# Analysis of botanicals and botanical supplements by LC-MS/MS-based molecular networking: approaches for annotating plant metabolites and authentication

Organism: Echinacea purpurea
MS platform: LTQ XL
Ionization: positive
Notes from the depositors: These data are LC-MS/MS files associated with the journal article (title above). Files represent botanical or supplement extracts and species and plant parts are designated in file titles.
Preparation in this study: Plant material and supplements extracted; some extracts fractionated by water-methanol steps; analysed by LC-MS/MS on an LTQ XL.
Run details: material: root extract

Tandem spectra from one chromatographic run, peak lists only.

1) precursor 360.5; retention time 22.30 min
Mass | int
---: | ---:
118.8 | 14
240.2 | 27
242.3 | 6
268.3 | 100
299.3 | 4

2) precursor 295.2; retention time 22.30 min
Mass | int
---: | ---:
122.9 | 7
165.0 | 6
179.0 | 6
191.0 | 6
207.0 | 11
235.1 | 6
237.1 | 17
249.1 | 9
259.2 | 7
277.1 | 100

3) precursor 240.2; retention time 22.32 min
Mass | int
---: | ---:
80.8 | 15
82.9 | 20
84.8 | 12
94.9 | 53
108.9 | 91
123.0 | 21
165.1 | 12
183.0 | 100
212.1 | 26
240.2 | 83

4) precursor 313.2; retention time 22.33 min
Mass | int
---: | ---:
181.0 | 31
182.9 | 20
252.2 | 71
253.1 | 21
255.0 | 20
257.3 | 18
268.3 | 86
277.1 | 20
282.3 | 16
295.1 | 100

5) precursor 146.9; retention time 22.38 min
Mass | int
---: | ---:
105.0 | 18
105.7 | 100
118.8 | 30
146.9 | 9

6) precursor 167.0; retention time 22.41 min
Mass | int
---: | ---:
94.8 | 75
106.9 | 14
108.9 | 19
111.0 | 15
120.9 | 33
122.9 | 41
125.0 | 24
126.0 | 9
138.9 | 25
149.0 | 100

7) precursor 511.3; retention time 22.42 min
Mass | int
---: | ---:
256.5 | 20
295.3 | 18
323.1 | 18
337.5 | 16
391.4 | 23
423.4 | 31
451.3 | 29
453.1 | 37
475.2 | 23
493.4 | 100

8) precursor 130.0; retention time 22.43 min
Mass | int
---: | ---:
56.9 | 5
73.9 | 43
88.9 | 45
102.0 | 4
112.0 | 5
129.9 | 100

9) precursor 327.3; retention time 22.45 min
Mass | int
---: | ---:
99.0 | 17
217.1 | 59
227.8 | 16
235.1 | 20
253.1 | 81
266.2 | 49
269.1 | 21
282.3 | 32
291.0 | 26
309.2 | 100

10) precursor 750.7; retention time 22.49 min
Mass | int
---: | ---:
264.2 | 10
423.5 | 4
636.6 | 5
690.6 | 5
697.7 | 11
714.7 | 7
715.5 | 23
716.7 | 4
732.7 | 100
750.7 | 4

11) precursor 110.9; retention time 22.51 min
Mass | int
---: | ---:
68.9 | 17
82.9 | 6
90.2 | 100
92.9 | 10
99.3 | 13
110.9 | 11

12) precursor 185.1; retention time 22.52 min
Mass | int
---: | ---:
97.0 | 17
110.9 | 12
120.9 | 35
138.8 | 100
143.1 | 16
143.9 | 12
149.0 | 23
157.0 | 49
167.0 | 97
170.2 | 36

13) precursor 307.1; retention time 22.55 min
Mass | int
---: | ---:
179.1 | 9
219.1 | 14
247.1 | 27
249.2 | 69
261.2 | 18
263.2 | 11
266.0 | 11
271.2 | 23
279.2 | 10
289.2 | 100

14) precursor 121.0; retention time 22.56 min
Mass | int
---: | ---:
78.8 | 10
92.9 | 100
104.9 | 35
121.0 | 50

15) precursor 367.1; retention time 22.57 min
Mass | int
---: | ---:
237.1 | 37
265.1 | 21
279.3 | 24
293.2 | 24
305.2 | 24
306.6 | 23
307.3 | 36
309.2 | 36
348.3 | 37
349.3 | 100

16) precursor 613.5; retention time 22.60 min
Mass | int
---: | ---:
297.1 | 22
309.2 | 25
395.4 | 22
411.1 | 35
521.5 | 47
539.5 | 46
553.5 | 33
577.3 | 33
595.5 | 100
613.5 | 90

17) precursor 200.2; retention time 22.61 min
Mass | int
---: | ---:
70.9 | 9
73.9 | 10
88.0 | 100
100.0 | 7
101.9 | 86
116.0 | 42
129.9 | 12
158.1 | 9
182.1 | 15
200.1 | 54

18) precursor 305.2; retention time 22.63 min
Mass | int
---: | ---:
108.8 | 14
122.9 | 13
217.1 | 22
241.2 | 59
245.0 | 19
259.2 | 29
269.2 | 50
277.0 | 16
287.2 | 100
305.0 | 49

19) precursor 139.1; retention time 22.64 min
Mass | int
---: | ---:
68.8 | 4
80.9 | 6
92.9 | 8
94.9 | 21
96.8 | 52
97.9 | 6
111.0 | 23
121.0 | 100
138.9 | 15

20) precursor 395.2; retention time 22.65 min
Mass | int
---: | ---:
159.1 | 25
255.2 | 26
279.4 | 25
307.2 | 25
335.3 | 41
337.2 | 49
341.4 | 28
349.2 | 26
376.5 | 44
377.3 | 100

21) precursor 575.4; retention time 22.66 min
Mass | int
---: | ---:
417.2 | 23
487.3 | 39
503.6 | 16
515.4 | 30
517.4 | 31
529.1 | 15
529.7 | 23
531.3 | 16
539.4 | 41
557.3 | 100

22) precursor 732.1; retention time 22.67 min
Mass | int
---: | ---:
367.3 | 27
423.2 | 19
448.5 | 19
467.2 | 18
629.4 | 26
671.4 | 56
687.6 | 20
695.6 | 37
696.4 | 26
713.5 | 100

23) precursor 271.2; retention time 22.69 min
Mass | int
---: | ---:
201.0 | 31
215.1 | 7
225.1 | 9
230.2 | 5
240.2 | 100
241.1 | 9
243.1 | 86
253.0 | 37
254.2 | 32
256.1 | 6

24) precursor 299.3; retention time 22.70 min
Mass | int
---: | ---:
98.9 | 36
238.1 | 32
239.0 | 12
253.1 | 12
254.2 | 32
257.8 | 11
268.3 | 100
271.4 | 9
281.1 | 51
282.2 | 25

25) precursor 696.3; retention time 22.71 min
Mass | int
---: | ---:
262.2 | 46
516.5 | 100
518.7 | 16
534.5 | 19

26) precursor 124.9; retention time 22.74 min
Mass | int
---: | ---:
68.9 | 9
80.7 | 8
82.9 | 10
96.9 | 71
107.0 | 100
124.9 | 20

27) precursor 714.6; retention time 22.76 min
Mass | int
---: | ---:
522.1 | 32
583.4 | 49
584.5 | 40
609.1 | 40
616.5 | 33
639.1 | 33
653.6 | 34
655.8 | 32
656.7 | 45
696.4 | 100

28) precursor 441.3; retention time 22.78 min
Mass | int
---: | ---:
237.1 | 26
251.0 | 24
281.0 | 20
311.1 | 55
325.1 | 19
353.1 | 26
367.2 | 25
381.2 | 39
405.2 | 31
423.2 | 100

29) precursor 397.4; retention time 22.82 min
Mass | int
---: | ---:
134.9 | 49
148.9 | 53
161.0 | 64
189.1 | 54
203.0 | 63
243.2 | 97
257.2 | 74
287.3 | 52
315.3 | 73
379.3 | 100

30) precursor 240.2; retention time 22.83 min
Mass | int
---: | ---:
80.9 | 17
83.0 | 17
95.0 | 76
109.0 | 100
123.0 | 23
182.9 | 90
198.9 | 15
212.1 | 14
222.0 | 19
240.2 | 55
